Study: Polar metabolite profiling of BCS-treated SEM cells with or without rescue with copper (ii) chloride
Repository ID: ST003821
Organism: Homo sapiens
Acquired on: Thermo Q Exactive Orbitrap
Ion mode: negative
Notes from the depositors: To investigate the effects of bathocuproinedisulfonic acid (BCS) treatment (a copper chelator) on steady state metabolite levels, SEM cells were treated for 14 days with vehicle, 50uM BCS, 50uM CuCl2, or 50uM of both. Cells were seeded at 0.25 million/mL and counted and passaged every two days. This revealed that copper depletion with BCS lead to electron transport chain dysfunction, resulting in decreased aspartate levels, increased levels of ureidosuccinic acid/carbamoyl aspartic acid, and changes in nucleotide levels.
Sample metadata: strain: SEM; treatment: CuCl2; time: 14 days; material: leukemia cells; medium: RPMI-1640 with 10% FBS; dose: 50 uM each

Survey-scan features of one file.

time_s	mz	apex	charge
490	163.080	5.0e5	-
490	325.024	4.8e5	-
490	459.045	4.3e5	-
490	391.001	4.1e5	-
490	323.008	3.4e5	-
490	367.029	3.3e5	-
490	111.009	3.2e5	-
490	421.011	2.8e5	-
490	342.082	2.4e5	-
490	461.060	2.2e5	-
491	365.993	4.9e5	-
491	431.055	2.1e5	-
491	164.985	1.9e6	-
491	162.839	8.4e5	-
491	101.004	7.7e5	-
491	161.026	6.8e5	-
491	278.932	4.9e5	-
491	295.013	4.5e5	-
491	162.969	4.4e5	-
491	458.040	3.9e5	-
492	321.045	6.1e5	-
493	323.060	1.0e6	-
493	181.072	8.2e5	-
493	192.989	5.5e5	-
493	507.012	1.9e5	-
493	230.987	1.6e5	-
494	263.058	1.6e6	1
494	185.009	8.4e5	-
494	135.795	4.9e5	-
494	112.985	3.8e5	-
494	262.061	3.5e5	-
494	124.023	3.0e5	-
494	301.057	3.0e5	-
494	281.332	1.6e5	-
494	395.082	1.5e5	-
494	276.803	1.5e5	-
495	247.026	1.9e5	-
495	440.030	1.6e5	-
496	134.989	1.3e6	-
496	356.999	1.0e6	-
